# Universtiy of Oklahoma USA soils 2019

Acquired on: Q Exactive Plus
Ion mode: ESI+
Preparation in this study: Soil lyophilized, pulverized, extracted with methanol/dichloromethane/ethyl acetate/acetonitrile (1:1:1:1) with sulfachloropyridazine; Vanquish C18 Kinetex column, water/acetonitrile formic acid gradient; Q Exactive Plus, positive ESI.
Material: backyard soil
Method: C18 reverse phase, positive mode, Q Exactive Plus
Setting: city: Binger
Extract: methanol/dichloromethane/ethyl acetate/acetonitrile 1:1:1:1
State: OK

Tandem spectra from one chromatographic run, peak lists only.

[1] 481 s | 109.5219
(69.0453,10%)
(72.9376,5%)
(77.9994,14%)
(87.0044,100%)
(96.0096,15%)
(98.0139,11%)

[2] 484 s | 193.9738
(58.0658,25%)
(107.0493,18%)
(135.0440,100%)

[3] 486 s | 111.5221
(70.0657,15%)
(78.9995,4%)
(88.0046,100%)
(89.0023,54%)
(97.0097,62%)
(98.0075,29%)

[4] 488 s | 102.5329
(56.9655,100%)
(70.0132,9%)
(79.0183,28%)
(88.0235,16%)

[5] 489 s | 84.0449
(56.0502,20%)
(84.0448,100%)

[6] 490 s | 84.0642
(56.0501,100%)
(71.9726,5%)

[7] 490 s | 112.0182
(89.0023,100%)
(98.0075,60%)
(101.0115,6%)
(107.0126,6%)
(112.0180,37%)

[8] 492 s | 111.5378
(70.0657,5%)
(78.9993,4%)
(88.0046,100%)
(89.0023,79%)
(97.0098,45%)
(98.0075,43%)

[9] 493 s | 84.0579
(56.0502,49%)
(59.9963,3%)
(69.8899,22%)
(74.9646,3%)
(84.0559,100%)

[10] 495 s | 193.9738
(58.0658,22%)
(107.0493,19%)
(135.0440,100%)

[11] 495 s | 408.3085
(81.0190,100%)
(94.0267,40%)
(108.0423,8%)
(150.0889,6%)
(164.1042,6%)
(178.1200,9%)
(184.8231,5%)
(192.1348,8%)
(206.1509,21%)
(221.1748,29%)
(236.1613,26%)
(250.1766,84%)
(266.1726,41%)
(305.0477,5%)
(362.3011,6%)

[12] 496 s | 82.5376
(56.0502,100%)
(69.4893,28%)
(69.4936,14%)

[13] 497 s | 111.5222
(70.0658,8%)
(88.0046,100%)
(89.0023,55%)
(97.0099,58%)
(98.0076,29%)

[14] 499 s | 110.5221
(69.0454,10%)
(77.9993,6%)
(78.9989,5%)
(87.0044,42%)
(88.0046,100%)
(96.0095,5%)
(97.0098,49%)

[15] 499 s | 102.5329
(56.9655,100%)
(70.0132,11%)
(79.0184,32%)
(88.0237,17%)

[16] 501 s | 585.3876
(52.0743,3%)
(57.0707,4%)
(85.0288,3%)
(125.0600,3%)
(153.0546,5%)
(171.0645,22%)
(205.1702,6%)
(262.1787,4%)
(309.1310,4%)
(317.1847,5%)
(335.1954,18%)
(361.2347,5%)
(392.8072,4%)
(421.2548,75%)
(432.4542,3%)
(585.3881,100%)

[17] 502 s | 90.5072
(69.7474,16%)
(69.7516,34%)
(72.0813,100%)
(76.4564,4%)

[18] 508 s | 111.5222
(70.0406,5%)
(70.0656,7%)
(88.0045,100%)
(89.0022,47%)
(97.0098,70%)
(98.0075,29%)
(106.0151,5%)

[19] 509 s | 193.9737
(58.0658,28%)
(107.0491,19%)
(135.0439,100%)

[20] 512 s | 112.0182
(79.9972,6%)
(88.0046,4%)
(89.0023,100%)
(97.0100,5%)
(98.0076,58%)
(101.0109,5%)
(112.0181,27%)

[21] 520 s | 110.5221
(69.0454,11%)
(70.0656,5%)
(87.0044,25%)
(88.0046,100%)
(97.0098,54%)

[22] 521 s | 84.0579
(56.0502,45%)
(57.0536,11%)
(57.0706,3%)
(84.0560,100%)

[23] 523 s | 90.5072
(53.3820,4%)
(71.6286,6%)
(72.0813,100%)

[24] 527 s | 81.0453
(53.0393,7%)
(54.0346,87%)
(56.9406,7%)
(79.0548,11%)
(81.0452,100%)

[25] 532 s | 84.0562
(56.0502,40%)
(57.0536,13%)
(84.0560,100%)

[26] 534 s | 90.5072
(56.0550,5%)
(72.0813,100%)

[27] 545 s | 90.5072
(72.0450,7%)
(72.0813,100%)

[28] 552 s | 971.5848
(203.1428,11%)
(219.1739,35%)
(301.1765,19%)
(333.1682,5%)
(369.2025,29%)
(371.2196,5%)
(413.2299,9%)
(443.2427,8%)
(459.2322,8%)
(589.3510,4%)
(635.3549,6%)
(677.3762,16%)
(694.3674,8%)
(703.4187,6%)
(733.4289,10%)
(734.4369,10%)
(895.5363,8%)
(897.5092,9%)
(915.5308,7%)
(923.5612,9%)
(938.5860,100%)
(971.5819,83%)

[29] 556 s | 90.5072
(69.5137,51%)
(72.0812,100%)
(82.5629,5%)
(84.8421,4%)

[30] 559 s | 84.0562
(56.0502,70%)
(57.0535,100%)
(71.0357,6%)
(84.0561,84%)

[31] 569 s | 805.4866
(83.0496,23%)
(107.0494,72%)
(147.0803,16%)
(149.0596,19%)
(159.0804,5%)
(163.1116,100%)
(205.1217,5%)
(219.1745,5%)
(415.1745,35%)
(471.2374,21%)
(527.2999,21%)
(563.2267,10%)
(619.2884,5%)

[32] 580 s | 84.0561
(56.0502,57%)
(57.0474,13%)
(57.0535,100%)
(84.0563,53%)

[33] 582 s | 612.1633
(73.0472,18%)
(91.0578,38%)
(114.0735,13%)
(223.0633,46%)
(225.0426,79%)
(227.0216,18%)
(266.9987,20%)
(268.9782,11%)
(281.0494,13%)
(283.0295,18%)
(285.0094,26%)
(297.0816,22%)
(299.0609,100%)
(322.0767,7%)
(355.0688,63%)
(371.1012,10%)

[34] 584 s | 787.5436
(57.0706,28%)
(91.9641,5%)
(128.8986,6%)
(165.1379,6%)
(193.1329,24%)
(210.2355,5%)
(219.1734,9%)
(231.1485,14%)
(232.1342,8%)
(249.1604,7%)
(259.1436,10%)
(277.1542,22%)
(305.1497,14%)
(361.2107,10%)
(398.1015,7%)
(442.6783,6%)
(462.2070,8%)
(615.3941,10%)
(727.5186,24%)
(787.5380,100%)

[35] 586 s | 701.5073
(89.8635,2%)
(95.0192,1%)
(128.0723,1%)
(139.1231,2%)
(172.7898,2%)
(236.9463,2%)
(274.0473,2%)
(301.1173,3%)
(302.1716,3%)
(306.2036,2%)
(316.3192,2%)
(319.1262,3%)
(347.1947,3%)
(348.1776,3%)
(375.1881,20%)
(376.1730,9%)
(431.2528,3%)
(459.3176,30%)
(460.3036,6%)
(462.3216,2%)
(487.3146,3%)
(488.2974,6%)
(589.3823,3%)
(701.5047,100%)

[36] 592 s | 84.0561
(56.0502,51%)
(57.0535,100%)
(84.0562,53%)

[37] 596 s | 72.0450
(53.0393,4%)
(54.0345,5%)
(55.0186,10%)
(55.0549,100%)
(56.0501,8%)
(57.0580,39%)
(72.0449,46%)

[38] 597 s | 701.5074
(302.1722,3%)
(319.1262,3%)
(320.1105,3%)
(320.1830,3%)
(375.1893,19%)
(376.1726,10%)
(431.2530,6%)
(432.2339,3%)
(459.3164,16%)
(460.3034,4%)
(477.2599,2%)
(487.3136,4%)
(488.3001,3%)
(589.3821,7%)
(645.3758,2%)
(653.5903,2%)
(701.5059,100%)

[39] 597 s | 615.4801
(57.0707,7%)
(96.0559,9%)
(177.0882,100%)
(193.1195,55%)
(309.2026,12%)
(337.2342,19%)
(469.3487,19%)
(497.3797,7%)

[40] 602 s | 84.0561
(56.0502,55%)
(57.0535,100%)
(84.0563,64%)
